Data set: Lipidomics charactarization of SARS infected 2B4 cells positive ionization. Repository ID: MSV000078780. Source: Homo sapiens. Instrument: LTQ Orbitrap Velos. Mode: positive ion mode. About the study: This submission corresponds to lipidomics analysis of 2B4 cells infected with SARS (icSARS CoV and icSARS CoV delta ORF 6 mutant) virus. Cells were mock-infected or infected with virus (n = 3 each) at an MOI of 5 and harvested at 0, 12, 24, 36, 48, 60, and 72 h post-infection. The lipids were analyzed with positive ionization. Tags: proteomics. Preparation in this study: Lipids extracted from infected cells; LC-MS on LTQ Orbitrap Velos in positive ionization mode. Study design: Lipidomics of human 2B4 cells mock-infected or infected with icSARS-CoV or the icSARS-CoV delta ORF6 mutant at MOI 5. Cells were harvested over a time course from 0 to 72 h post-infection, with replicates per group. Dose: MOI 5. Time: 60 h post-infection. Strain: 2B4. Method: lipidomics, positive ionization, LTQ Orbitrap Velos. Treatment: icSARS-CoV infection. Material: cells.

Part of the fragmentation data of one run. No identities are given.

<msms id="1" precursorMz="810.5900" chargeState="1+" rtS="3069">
<mass>751.5645 184.0215 627.5765 750.5919 625.5442 669.5806 184.8846 655.6085 629.6391 752.5773</mass>
<int>100 90 19 10 9 9 5 4 3 3</int>
</msms>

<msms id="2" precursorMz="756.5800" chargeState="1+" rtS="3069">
<mass>184.0721 364.2899 365.2924 363.2866 393.2921 295.3167 95.0848 392.2906 294.3123 394.2944</mass>
<int>100 42 26 23 9 7 7 6 5 5</int>
</msms>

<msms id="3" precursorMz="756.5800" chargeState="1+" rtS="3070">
<mass>393.2980 392.2975 394.2922 364.2847 738.6230 365.2820 615.5994 697.5317 363.2882 184.0202</mass>
<int>100 66 57 37 37 30 27 17 16 10</int>
</msms>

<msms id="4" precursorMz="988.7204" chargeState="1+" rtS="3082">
<mass>970.7613 646.7070 689.3199 805.8994 903.6107 900.5809 971.6121 953.8657 549.5921 558.6032</mass>
<int>100 34 16 13 11 10 9 9 7 7</int>
</msms>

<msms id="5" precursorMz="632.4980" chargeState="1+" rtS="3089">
<mass>503.2435 615.5021 614.6889 577.4229 559.4836 265.2375 293.2678 447.2564 558.7974 613.6937</mass>
<int>100 55 50 30 28 27 25 25 25 16</int>
</msms>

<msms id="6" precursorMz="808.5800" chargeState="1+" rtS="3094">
<mass>184.0163 749.5716 667.6057 790.6237 628.6585 625.6516 639.6088 646.6546 750.5321 390.2821</mass>
<int>100 72 17 15 14 13 8 7 6 6</int>
</msms>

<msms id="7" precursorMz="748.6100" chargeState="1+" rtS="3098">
<mass>184.0123 607.5680 185.0097 364.2552 186.0124 385.2545 730.5648 606.6014 605.5933 748.6041</mass>
<int>100 24 23 16 7 6 4 3 2 2</int>
</msms>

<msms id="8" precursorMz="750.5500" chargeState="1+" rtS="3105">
<mass>184.0721 387.2862 185.0757 186.0763 364.2581 361.2712 359.2554 266.2827 95.0849 119.0848</mass>
<int>100 67 32 25 20 12 11 10 9 9</int>
</msms>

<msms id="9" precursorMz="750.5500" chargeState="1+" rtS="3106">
<mass>364.2451 390.2631 387.2859 392.2854 732.5536 609.5665 361.2545 183.9988 359.2521 707.5401</mass>
<int>100 57 46 38 30 18 15 11 11 5</int>
</msms>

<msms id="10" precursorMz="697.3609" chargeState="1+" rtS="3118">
<mass>323.2989 680.3693 340.0031 305.2675 679.7417 641.4855</mass>
<int>100 72 24 16 14 7</int>
</msms>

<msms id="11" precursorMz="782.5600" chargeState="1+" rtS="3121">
<mass>723.5461 393.2905 184.0448 641.6196 392.3064 394.3002 390.3162 599.5449 764.6425 391.3084</mass>
<int>100 59 59 45 41 28 23 18 17 16</int>
</msms>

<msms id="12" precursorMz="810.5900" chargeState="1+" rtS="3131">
<mass>751.5712 184.0215 669.6091 627.5739 625.5636 655.5865 750.6260 648.6826 752.5917 185.0017</mass>
<int>100 88 29 18 17 10 10 10 6 4</int>
</msms>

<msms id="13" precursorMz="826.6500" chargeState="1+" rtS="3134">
<mass>184.0048 627.5549 184.9949 685.6458 185.9916 767.6529 766.6788 664.6504 641.6867 808.7112</mass>
<int>100 30 21 5 5 4 4 3 2 2</int>
</msms>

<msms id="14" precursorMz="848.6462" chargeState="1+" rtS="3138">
<mass>184.0128 707.6451 788.6097 789.6934 184.8646 663.6465 526.3240 549.5875 747.6672 580.4630</mass>
<int>100 67 11 5 4 4 3 2 2 2</int>
</msms>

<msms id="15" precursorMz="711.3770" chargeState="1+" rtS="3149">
<mass>337.3157 694.2817 339.9874 319.3017 655.5037 692.6526 586.5183 565.6419 564.6334 223.2321</mass>
<int>100 72 21 19 7 2 2 1 1 1</int>
</msms>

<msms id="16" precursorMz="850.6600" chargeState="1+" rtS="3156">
<mass>184.0176 709.6174 185.0034 651.5472 577.5465 186.0102 791.6024 551.4853 719.6733 667.6778</mass>
<int>100 12 12 7 3 3 2 2 1 1</int>
</msms>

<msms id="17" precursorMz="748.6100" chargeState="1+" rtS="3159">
<mass>184.0108 607.5710 364.2338 184.9944 385.2651 185.9979 730.5678 606.5781 605.6747 390.2590</mass>
<int>100 44 36 20 13 7 6 5 5 2</int>
</msms>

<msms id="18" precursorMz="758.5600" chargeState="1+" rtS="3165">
<mass>184.0004 596.6021 391.2435 392.2525 390.2387 617.5630 740.6296 419.2924 420.2694 368.3129</mass>
<int>100 15 13 9 8 8 6 5 4 4</int>
</msms>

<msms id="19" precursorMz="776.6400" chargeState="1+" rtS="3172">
<mass>184.0240 185.0225 392.2824 186.0070 385.2573 758.5717 390.2721 733.5667 387.2955</mass>
<int>100 25 17 9 6 3 2 1 1</int>
</msms>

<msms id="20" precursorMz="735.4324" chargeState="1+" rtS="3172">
<mass>184.0293 379.3631 718.3461 361.3622 321.9996 184.9886 611.5866 589.5822 294.2802 496.3607</mass>
<int>100 86 42 30 19 11 4 2 2 2</int>
</msms>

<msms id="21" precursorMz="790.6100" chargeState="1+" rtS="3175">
<mass>184.0268 605.6091 185.0037 649.5894 186.0316 747.6107 731.5381 790.6084 406.3140 772.5143</mass>
<int>100 61 23 17 7 4 3 2 2 1</int>
</msms>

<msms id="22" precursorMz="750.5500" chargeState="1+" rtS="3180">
<mass>184.0721 185.0756 186.0764 387.2858</mass>
<int>100 27 11 3</int>
</msms>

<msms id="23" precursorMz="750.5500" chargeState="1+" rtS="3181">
<mass>184.0325 364.2549 390.2808 387.2784 185.0296 732.5844 392.2890 186.0232 609.6484 361.2826</mass>
<int>100 65 39 30 28 24 21 12 10 9</int>
</msms>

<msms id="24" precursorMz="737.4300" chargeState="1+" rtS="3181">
<mass>184.0721 146.9807 185.0756 186.0763 95.0852 97.1010 109.1005 591.5634 324.0066 294.3140</mass>
<int>100 35 31 20 11 10 9 9 9 6</int>
</msms>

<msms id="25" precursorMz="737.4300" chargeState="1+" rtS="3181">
<mass>720.4288 379.3622 591.6150 613.5807 381.4036 380.3786 361.3727 184.0299 363.4391 324.0117</mass>
<int>100 100 91 81 77 55 42 27 23 23</int>
</msms>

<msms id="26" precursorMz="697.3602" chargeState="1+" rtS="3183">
<mass>323.2805 680.2886 641.4998 339.9953 305.2858 678.8756 585.4190 323.9865 151.1282 209.1856</mass>
<int>100 93 33 24 18 4 3 1 1 1</int>
</msms>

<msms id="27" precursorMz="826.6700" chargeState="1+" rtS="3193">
<mass>184.0090 627.5706 808.7087 685.6397 184.9288 646.6710 783.5925 767.6066 186.0189 664.6992</mass>
<int>100 53 52 16 10 9 6 4 3 3</int>
</msms>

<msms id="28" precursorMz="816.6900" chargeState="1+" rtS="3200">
<mass>184.0077 185.0096 798.7270 186.0168 631.5889 797.7437 757.5541 186.9731 796.7039</mass>
<int>100 26 20 14 9 7 4 2 1</int>
</msms>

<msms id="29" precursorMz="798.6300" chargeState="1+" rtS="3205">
<mass>184.0243 657.6064 739.5846 738.5941 185.0177 755.5980 530.4444 613.6229 636.6870 664.5684</mass>
<int>100 68 36 28 4 3 3 2 2 2</int>
</msms>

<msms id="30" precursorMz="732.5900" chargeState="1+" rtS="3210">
<mass>393.2839 591.5634 394.2856 392.2794 184.0140 714.5991 340.2715 339.2719 341.2747 365.2369</mass>
<int>100 77 63 60 54 29 23 14 14 4</int>
</msms>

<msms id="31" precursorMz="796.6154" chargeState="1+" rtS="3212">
<mass>737.5671 184.0026 655.6075 736.6647 613.6089 738.5768 591.6253 184.9867 612.6500 779.4448</mass>
<int>100 40 25 9 3 3 2 2 2 2</int>
</msms>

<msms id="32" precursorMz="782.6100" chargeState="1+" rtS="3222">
<mass>602.6257 620.6345 421.3456 420.3580 641.6390 723.5239 422.3673 764.6326 390.3008 184.0474</mass>
<int>100 46 37 24 22 21 21 15 13 12</int>
</msms>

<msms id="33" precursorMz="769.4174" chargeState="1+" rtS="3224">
<mass>752.3414 628.5628 395.3627 184.0042 709.5299 710.5338 627.5905 392.2905 393.2938 184.9971</mass>
<int>100 73 55 42 20 12 11 7 4 4</int>
</msms>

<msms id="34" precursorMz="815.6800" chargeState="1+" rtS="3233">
<mass>184.0278 797.7160 185.0356 186.0000 797.0228 630.5908</mass>
<int>100 27 23 7 3 3</int>
</msms>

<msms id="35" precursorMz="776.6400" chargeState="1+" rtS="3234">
<mass>184.0010 392.2776 184.9987 652.6203 385.2520 185.9964 758.5600 390.2518 591.6600 635.5872</mass>
<int>100 27 26 14 9 9 5 3 2 2</int>
</msms>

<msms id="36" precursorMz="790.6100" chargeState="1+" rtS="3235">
<mass>605.5835 184.0162 649.5563 185.0233 186.0521 731.5986 747.5637 772.7133 406.2791</mass>
<int>100 28 12 7 3 2 2 1 1</int>
</msms>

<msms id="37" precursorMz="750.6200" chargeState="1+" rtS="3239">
<mass>184.0090 185.0094 364.2070 390.2567 387.2755 186.0155 392.2730 732.5634 361.2274 609.5203</mass>
<int>100 31 26 16 14 11 8 8 4 3</int>
</msms>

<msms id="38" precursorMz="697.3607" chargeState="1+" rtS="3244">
<mass>323.2892 680.2650 339.9986 305.2527 641.5355 678.7563 209.2396 324.3178</mass>
<int>100 92 25 14 8 3 2 1</int>
</msms>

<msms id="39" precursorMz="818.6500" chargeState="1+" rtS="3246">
<mass>184.0168 184.9966 633.5919 759.5791 186.0128 677.5555 775.6169 800.7344 550.3935 552.4813</mass>
<int>100 18 18 10 5 5 2 2 2 2</int>
</msms>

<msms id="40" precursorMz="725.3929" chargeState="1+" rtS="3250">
<mass>351.3336 708.2585 333.3134 339.9756 364.2581 365.2443 362.2517 666.5840 361.2480 707.0361</mass>
<int>100 63 23 18 18 16 6 4 4 4</int>
</msms>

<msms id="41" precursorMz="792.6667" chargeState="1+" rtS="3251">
<mass>264.2670 184.0722 252.2670 282.2774 614.6198 612.6038 630.6140 266.2830</mass>
<int>100 37 11 11 4 2 2 1</int>
</msms>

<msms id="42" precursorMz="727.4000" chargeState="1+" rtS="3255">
<mass>710.4158 351.3638 353.3583 352.3466 709.7192 333.3284 341.9909 340.0468 334.3766 364.3469</mass>
<int>100 80 62 46 24 22 20 13 11 8</int>
</msms>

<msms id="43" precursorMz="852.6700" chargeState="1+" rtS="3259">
<mass>184.0003 184.9817 711.6336 835.4401 653.5795 793.6715 721.6243 792.6675 185.9738 579.5731</mass>
<int>100 15 13 12 9 5 4 3 3 3</int>
</msms>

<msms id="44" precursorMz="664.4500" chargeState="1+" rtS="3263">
<mass>608.4357 552.3911 607.4940 609.1285 551.3691 646.6572 647.6107 629.5770</mass>
<int>100 14 13 4 3 2 1 1</int>
</msms>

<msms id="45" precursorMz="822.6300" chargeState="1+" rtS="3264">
<mass>184.0229 681.6215 763.6046 779.6010 780.6182 682.6176 184.9863 637.6216 764.6010 804.5396</mass>
<int>100 72 41 34 5 5 5 4 4 4</int>
</msms>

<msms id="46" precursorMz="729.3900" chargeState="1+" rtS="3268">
<mass>712.3604 353.3577 390.2601 352.3184 391.2548 711.5849 392.2509 351.3117 393.2673 335.3271</mass>
<int>100 71 64 63 57 44 37 30 29 20</int>
</msms>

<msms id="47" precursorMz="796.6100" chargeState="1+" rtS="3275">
<mass>737.5752 184.0135 655.6105 753.5815 736.5898 184.9337 613.6003 779.4816 615.6547 616.6366</mass>
<int>100 91 63 11 8 5 5 4 3 3</int>
</msms>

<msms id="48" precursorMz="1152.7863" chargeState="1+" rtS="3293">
<mass>1134.8096 648.6337 972.9147 666.7681 810.6870 990.7112 630.7499 1135.6741 743.9075 828.8172</mass>
<int>100 33 13 6 5 4 4 1 1 1</int>
</msms>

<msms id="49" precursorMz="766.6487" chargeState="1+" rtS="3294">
<mass>264.2671 184.0722 252.2675 282.2754 121.0819 408.3751 96.0329 232.7349 312.1606 212.7519</mass>
<int>100 45 15 10 8 7 7 7 6 6</int>
</msms>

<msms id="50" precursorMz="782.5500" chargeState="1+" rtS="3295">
<mass>723.5156 392.2885 641.6276 420.3271 184.0306 391.3228 764.6293 602.6265 599.5387 363.2966</mass>
<int>100 97 79 64 46 37 25 22 17 16</int>
</msms>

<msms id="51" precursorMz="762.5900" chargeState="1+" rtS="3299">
<mass>184.0292 185.0129 577.5546 186.0208 378.2509 621.5137</mass>
<int>100 18 11 7 1 1</int>
</msms>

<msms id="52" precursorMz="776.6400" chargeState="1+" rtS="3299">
<mass>184.0385 635.6333 392.2782 185.0379 385.2501 758.6058 390.2675 186.0286 652.6406 634.6230</mass>
<int>100 75 61 26 23 11 9 9 9 8</int>
</msms>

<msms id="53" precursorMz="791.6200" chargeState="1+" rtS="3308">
<mass>606.6231 184.0269 185.0094 650.5701 605.6069 186.0296 732.6116 748.6597 773.6027 651.5588</mass>
<int>100 79 17 14 9 4 2 2 2 1</int>
</msms>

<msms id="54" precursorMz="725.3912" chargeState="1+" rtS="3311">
<mass>351.3452 708.3037 333.3183 339.9986 364.2984 365.3347 707.0007 237.2260</mass>
<int>100 62 24 19 3 3 2 1</int>
</msms>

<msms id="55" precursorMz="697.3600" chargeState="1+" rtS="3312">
<mass>323.2647 680.3058 339.9399 305.2737 679.4239 641.5293 324.0438 573.6843 599.6026 681.0986</mass>
<int>100 80 24 18 14 10 2 2 1 1</int>
</msms>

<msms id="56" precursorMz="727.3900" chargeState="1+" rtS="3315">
<mass>710.3735 351.2944 353.3563 352.3248 333.2953 709.6112 342.0125 668.5585 339.9943 364.2791</mass>
<int>100 93 57 50 32 22 16 16 15 11</int>
</msms>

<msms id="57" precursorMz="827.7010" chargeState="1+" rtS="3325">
<mass>184.0136 686.6544 809.7400 628.5660 184.9199 685.6945 684.6641 827.6982 768.6667 627.5732</mass>
<int>100 46 16 12 7 5 4 4 2 1</int>
</msms>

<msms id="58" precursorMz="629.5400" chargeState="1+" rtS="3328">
<mass>341.2884 611.6268 345.2469 342.2922 264.2382 610.6144 289.2064 343.2940 271.2126 612.6042</mass>
<int>100 93 55 37 34 33 21 19 19 14</int>
</msms>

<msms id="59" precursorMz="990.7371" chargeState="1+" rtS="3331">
<mass>972.8017 978.5338 648.7765 955.7666 974.0609 796.7692 665.9874 811.9088 709.5947 651.0219</mass>
<int>100 67 52 47 37 37 34 32 28 26</int>
</msms>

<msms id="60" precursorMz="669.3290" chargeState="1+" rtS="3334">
<mass>652.0824 295.2398 613.4723 650.6431 340.0528 311.3175 277.3326 385.3210 557.4197 283.2949</mass>
<int>100 54 52 42 16 10 6 5 5 5</int>
</msms>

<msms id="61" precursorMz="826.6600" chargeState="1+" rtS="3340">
<mass>685.6450 184.0100 627.5569 684.6497 683.7287 184.8972 767.5135 808.6220 641.6327 686.4661</mass>
<int>100 89 30 13 5 4 3 2 1 1</int>
</msms>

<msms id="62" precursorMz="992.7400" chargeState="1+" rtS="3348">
<mass>974.8175 975.7867 976.8600 856.6057 801.6931 792.2819 809.7939 650.6538 848.7191 830.5409</mass>
<int>100 68 35 35 32 27 27 26 23 23</int>
</msms>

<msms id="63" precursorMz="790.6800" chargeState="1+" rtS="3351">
<mass>184.0160 184.9926 605.5652 772.6990 649.5398 771.7148 186.0101</mass>
<int>100 13 11 6 3 2 2</int>
</msms>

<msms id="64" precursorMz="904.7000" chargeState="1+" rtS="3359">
<mass>183.9956 185.0734 186.0197 593.4752 605.6361 887.7190 721.6774 768.6594 603.6055 773.7125</mass>
<int>100 27 10 8 7 7 5 5 4 3</int>
</msms>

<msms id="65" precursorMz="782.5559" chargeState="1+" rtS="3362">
<mass>723.4980 184.0063 420.2980 392.2727 641.5955 599.5122 764.6259 391.3234 602.6160 363.2584</mass>
<int>100 46 44 38 28 18 14 14 12 10</int>
</msms>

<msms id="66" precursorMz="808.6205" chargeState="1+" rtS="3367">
<mass>420.3346 389.2925 790.6493 667.6638 749.5305 184.0265 392.3028 628.6520 417.3470 646.6541</mass>
<int>100 31 14 10 10 9 9 7 5 3</int>
</msms>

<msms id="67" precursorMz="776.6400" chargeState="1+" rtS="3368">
<mass>392.2906 184.0286 385.2785 635.6239 185.0315 591.6032 390.2674 758.5849 186.0357 652.7258</mass>
<int>100 90 36 28 25 24 18 17 9 7</int>
</msms>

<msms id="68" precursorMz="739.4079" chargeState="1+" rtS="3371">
<mass>365.3394 722.2745 347.3229 339.9483 603.5980 265.2708 598.6052 379.2781 303.3170 378.2626</mass>
<int>100 53 29 19 4 3 3 2 2 2</int>
</msms>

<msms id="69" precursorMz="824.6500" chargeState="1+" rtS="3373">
<mass>683.6084 184.0117 764.6196 765.6124 824.6498 806.6239 551.5149 625.5362 639.6675 684.6062</mass>
<int>100 30 16 15 5 3 2 2 2 2</int>
</msms>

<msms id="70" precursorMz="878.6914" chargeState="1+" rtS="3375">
<mass>184.0154 737.6865 761.6484 747.6526 577.5459 579.5789 819.6741 605.5922 185.0229 861.7744</mass>
<int>100 15 14 13 12 11 11 6 5 5</int>
</msms>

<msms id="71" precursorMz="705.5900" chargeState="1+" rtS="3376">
<mass>184.0104 579.3637 687.6002 184.9899 392.2643 393.3092 564.5162 365.2340 313.2440 186.0372</mass>
<int>100 11 11 5 4 4 3 2 1 1</int>
</msms>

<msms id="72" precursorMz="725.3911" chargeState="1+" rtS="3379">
<mass>351.3203 708.2289 333.3419 339.9804 364.3190 365.2722 666.5704 362.2721 361.2913 669.5094</mass>
<int>100 72 25 22 21 16 9 8 6 5</int>
</msms>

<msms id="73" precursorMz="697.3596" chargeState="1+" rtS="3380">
<mass>323.2652 680.3569 339.9749 679.7371 305.2685 641.4757 678.6091 573.5192 599.5976 311.3073</mass>
<int>100 73 21 17 17 10 6 3 2 2</int>
</msms>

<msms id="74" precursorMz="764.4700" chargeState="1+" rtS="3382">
<mass>408.4030 184.0169 747.3851 390.4017 407.4254 321.9957 623.5405 640.6347 185.0026 389.4127</mass>
<int>100 59 47 40 31 22 19 17 14 11</int>
</msms>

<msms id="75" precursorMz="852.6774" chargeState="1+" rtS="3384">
<mass>183.9957 711.6480 653.5035 792.6063 793.5954 835.5163 579.5371 184.9845 794.6966 834.8990</mass>
<int>100 48 9 9 7 5 4 3 3 3</int>
</msms>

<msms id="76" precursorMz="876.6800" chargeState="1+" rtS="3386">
<mass>183.9745 577.5313 735.6512 603.4922 311.2401 526.3378 691.7358 859.8224 817.6417 566.5436</mass>
<int>100 21 19 8 7 5 5 5 4 3</int>
</msms>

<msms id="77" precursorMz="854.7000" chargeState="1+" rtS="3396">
<mass>836.7058 183.9845 795.6991 794.5914 811.6230 674.7380 655.5615 796.6785 713.7112 185.0006</mass>
<int>100 80 58 32 23 21 19 15 15 14</int>
</msms>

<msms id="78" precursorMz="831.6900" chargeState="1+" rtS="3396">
<mass>184.0146 669.7039 813.7213 184.9930 668.7337 186.0209 705.5761 788.5820 772.6004 787.5839</mass>
<int>100 31 28 8 4 3 2 2 1 1</int>
</msms>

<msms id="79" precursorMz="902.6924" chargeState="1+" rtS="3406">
<mass>183.9916 843.7209 592.4855 603.5631 842.5983 885.6239 719.7204 782.6088 766.6617 552.4608</mass>
<int>100 36 11 6 5 3 2 2 2 2</int>
</msms>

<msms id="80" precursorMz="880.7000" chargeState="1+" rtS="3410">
<mass>184.0014 863.5502 184.9882 186.0159 739.6519 862.7028 749.6017 621.4763 506.6035 821.7584</mass>
<int>100 24 22 6 6 6 4 3 3 3</int>
</msms>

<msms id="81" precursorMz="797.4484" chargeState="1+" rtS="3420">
<mass>780.4352 423.4122 184.0169 737.5814 779.8120 738.5797 459.2394 656.5983 781.1038 616.6227</mass>
<int>100 70 21 11 7 6 5 4 3 2</int>
</msms>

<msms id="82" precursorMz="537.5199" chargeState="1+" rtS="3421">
<mass>281.2330 225.1943 520.0132 297.2714 263.2433 155.1098 169.1287 141.0842 239.1982 127.0716</mass>
<int>100 41 33 32 28 24 19 18 13 12</int>
</msms>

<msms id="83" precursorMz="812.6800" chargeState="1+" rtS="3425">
<mass>265.2701 264.2668 184.0721 266.2730 252.2666 253.2700 283.2796 282.2772 95.0848 185.0759</mass>
<int>100 98 53 24 18 17 6 6 3 3</int>
</msms>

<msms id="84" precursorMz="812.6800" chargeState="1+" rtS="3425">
<mass>632.6738 650.6613 631.6935 649.6819 630.6924 627.6004 634.6939 648.6750 633.6867 620.7101</mass>
<int>100 47 44 20 15 12 11 6 5 5</int>
</msms>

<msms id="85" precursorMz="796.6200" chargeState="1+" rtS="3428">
<mass>184.0142 737.5893 655.5814 616.5903 634.6571 459.2051 523.4465 420.3218 738.5752 778.6388</mass>
<int>100 58 53 16 9 8 8 6 6 5</int>
</msms>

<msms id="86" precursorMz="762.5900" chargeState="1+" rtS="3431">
<mass>183.9876 184.9881 621.6190 185.9948 577.5305 620.6362 378.2319</mass>
<int>100 19 11 8 6 1 1</int>
</msms>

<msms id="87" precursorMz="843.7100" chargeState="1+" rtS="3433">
<mass>184.0009 825.7338 184.9894 824.7463 185.9658 505.1835 718.7215 784.6351 459.3180 783.6039</mass>
<int>100 25 23 16 6 3 3 3 2 1</int>
</msms>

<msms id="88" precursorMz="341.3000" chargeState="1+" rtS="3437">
<mass>285.2516 267.2324 97.0873 95.0920 109.0527 81.1000 123.1186 249.2300 137.0775 111.0871</mass>
<int>100 58 27 25 19 17 17 15 14 14</int>
</msms>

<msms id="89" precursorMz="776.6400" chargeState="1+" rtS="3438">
<mass>184.0206 392.2757 385.2604 591.5544 185.0136 390.2496 758.5618 635.5989 577.5471 387.3500</mass>
<int>100 49 18 16 13 10 9 7 5 5</int>
</msms>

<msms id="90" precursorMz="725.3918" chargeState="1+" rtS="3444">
<mass>351.3346 708.4045 333.3204 364.2672 707.7779 365.2658 339.9995 666.4995 362.3053 361.2754</mass>
<int>100 42 25 24 22 18 16 10 7 5</int>
</msms>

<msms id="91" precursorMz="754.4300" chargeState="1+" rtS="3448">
<mass>380.3523 737.4054 379.3345 362.3212 392.2471 736.7618 339.9456 695.4621 613.5385 361.3173</mass>
<int>100 43 36 35 34 22 18 17 15 13</int>
</msms>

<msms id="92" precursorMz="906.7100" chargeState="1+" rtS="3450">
<mass>183.9997 185.0803 824.7473 186.1010 888.5491 770.5720 593.6151 646.5938 789.9208 645.6052</mass>
<int>100 35 23 10 10 9 9 8 7 5</int>
</msms>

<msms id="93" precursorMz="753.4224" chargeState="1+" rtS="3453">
<mass>379.3673 736.3024 361.3737 339.9883 291.3429 392.2974 277.2658 265.3218 393.3615</mass>
<int>100 44 34 18 1 1 1 1 1</int>
</msms>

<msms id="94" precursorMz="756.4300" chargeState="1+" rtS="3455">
<mass>380.3826 739.3966 379.3469 697.4981 382.3539 381.3952 362.4178 738.7002 184.0927 341.9830</mass>
<int>100 62 31 29 29 25 25 21 17 16</int>
</msms>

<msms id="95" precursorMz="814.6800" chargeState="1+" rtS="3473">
<mass>183.9958 629.5657 796.7006 755.6265 184.9824 673.6092 795.6912 691.7047 797.5980 633.6142</mass>
<int>100 19 17 11 7 7 3 3 2 2</int>
</msms>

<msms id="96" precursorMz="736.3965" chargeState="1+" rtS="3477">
<mass>184.0719 185.0756 186.0760 294.3141 95.0855 103.0382 119.0848 145.1012 677.1365 505.8047</mass>
<int>100 23 11 3 2 2 1 1 1 1</int>
</msms>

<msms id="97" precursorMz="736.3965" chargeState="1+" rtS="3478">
<mass>184.0153 595.6241 185.0410 186.0888 701.6082 718.5979 719.5098 425.4492 594.9545 378.3162</mass>
<int>100 37 26 10 8 8 7 6 6 6</int>
</msms>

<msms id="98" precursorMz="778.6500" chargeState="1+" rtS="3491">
<mass>654.6735 184.0425 392.3093 185.0442 387.3040 371.0445 655.6926 637.5762 760.6335 186.0514</mass>
<int>100 44 27 13 10 9 7 5 5 4</int>
</msms>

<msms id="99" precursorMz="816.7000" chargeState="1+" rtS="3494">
<mass>184.0079 798.7266 184.9795 797.7355</mass>
<int>100 26 14 3</int>
</msms>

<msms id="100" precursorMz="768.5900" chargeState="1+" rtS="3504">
<mass>627.5530 184.0179 709.5312 725.5630 628.6973 585.6081 341.3505</mass>
<int>100 35 16 2 1 1 1</int>
</msms>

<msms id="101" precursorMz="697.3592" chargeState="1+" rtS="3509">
<mass>323.2867 680.1953 339.9500 305.2464 678.9460 641.5779 573.5246 599.5598 311.3295 680.9488</mass>
<int>100 98 20 20 11 11 9 7 5 4</int>
</msms>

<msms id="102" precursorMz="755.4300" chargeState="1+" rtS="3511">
<mass>738.2205 379.3643 381.3751 380.3910 696.5750 363.3485 361.3702 614.5908 393.3371 341.9517</mass>
<int>100 95 58 41 28 25 23 21 17 16</int>
</msms>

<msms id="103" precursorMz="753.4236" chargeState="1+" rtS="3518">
<mass>379.3499 736.3768 361.3275 339.9442 735.6905 392.2596 393.3303 362.2401 734.4410 612.6440</mass>
<int>100 37 33 17 9 9 6 3 2 1</int>
</msms>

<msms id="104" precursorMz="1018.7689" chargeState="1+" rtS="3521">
<mass>1000.8806 882.6124 1001.6509 676.7880 933.6163 982.6191 634.6089 983.3951 991.3022 856.9508</mass>
<int>100 86 39 29 28 27 22 21 20 19</int>
</msms>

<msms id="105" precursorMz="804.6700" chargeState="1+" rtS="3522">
<mass>184.0330 663.6445 185.0198 605.5683 662.6797 420.3115 186.0170 661.6367 745.4866 786.8765</mass>
<int>100 54 20 15 7 7 5 4 4 3</int>
</msms>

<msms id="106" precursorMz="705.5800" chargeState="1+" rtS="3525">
<mass>183.9967 579.3754 687.6059 184.9406 392.3655 564.5258 393.3388 453.2358 186.0950</mass>
<int>100 16 11 7 2 2 2 2 2</int>
</msms>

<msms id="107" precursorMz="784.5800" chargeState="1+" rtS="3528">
<mass>184.0236 725.5443 392.2795 446.3519 390.2586 766.6451 724.5435 393.3300 643.5989 448.3508</mass>
<int>100 31 22 16 15 12 12 10 9 8</int>
</msms>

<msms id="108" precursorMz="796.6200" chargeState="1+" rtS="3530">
<mass>184.0126 737.5615 655.5681 615.6321 616.6329 634.6637 549.4713 264.2114 523.4556 633.6605</mass>
<int>100 56 49 40 35 31 21 18 12 12</int>
</msms>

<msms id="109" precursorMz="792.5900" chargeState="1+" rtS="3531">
<mass>651.5447 183.9684 607.5542 612.5820 606.5358 733.4691 605.5518 264.2171 774.4136 184.9747</mass>
<int>100 92 61 12 11 10 9 8 6 5</int>
</msms>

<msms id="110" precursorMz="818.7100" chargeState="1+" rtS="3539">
<mass>183.9925 185.0022 800.7284 633.7168 799.7532 185.9922 759.5029 677.5982</mass>
<int>100 15 12 5 5 4 3 1</int>
</msms>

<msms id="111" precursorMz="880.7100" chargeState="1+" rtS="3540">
<mass>184.0368 739.7214 863.5259 185.1032 821.7484 592.5637 798.7642 621.5617 793.4397 579.4778</mass>
<int>100 19 9 6 5 4 4 3 3 3</int>
</msms>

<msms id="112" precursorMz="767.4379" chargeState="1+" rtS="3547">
<mass>393.3721 626.5515 375.3586 750.4437 184.0031 339.9753 707.5245 749.7679 625.5435 708.5252</mass>
<int>100 36 36 28 27 14 9 9 7 5</int>
</msms>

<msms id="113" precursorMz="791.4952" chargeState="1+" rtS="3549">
<mass>435.4379 606.5951 417.4608 184.0353 774.5125 321.9584 650.5740 605.6039 184.9856 773.8498</mass>
<int>100 63 52 36 18 18 10 8 6 6</int>
</msms>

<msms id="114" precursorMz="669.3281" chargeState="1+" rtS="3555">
<mass>650.6769 651.6631 652.3350 295.2446 632.6777 633.6445 339.9794 300.2755 282.2455 283.2426</mass>
<int>100 77 11 8 4 4 2 2 1 1</int>
</msms>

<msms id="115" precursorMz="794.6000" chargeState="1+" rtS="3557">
<mass>184.0294 614.6566 653.6056 264.2466 735.5734 632.6522 436.4424 616.6917 418.4486 777.5844</mass>
<int>100 59 57 31 26 18 10 8 7 7</int>
</msms>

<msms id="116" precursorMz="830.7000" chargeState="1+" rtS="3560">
<mass>668.6627 183.9981 689.6591 812.7075 184.9966 771.5222 669.3203 645.6182 688.7189 772.5030</mass>
<int>100 54 28 8 8 6 4 3 3 2</int>
</msms>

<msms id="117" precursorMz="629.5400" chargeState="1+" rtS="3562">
<mass>264.2513 341.2936 342.3066 343.3004 345.2627 611.6407 271.2024 612.6118 289.3370 267.2501</mass>
<int>100 67 30 18 17 7 7 6 5 3</int>
</msms>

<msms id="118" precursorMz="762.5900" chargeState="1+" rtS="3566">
<mass>183.9917 577.5112 184.9938 185.9919 621.5626 378.2412 385.2276</mass>
<int>100 24 24 9 3 2 1</int>
</msms>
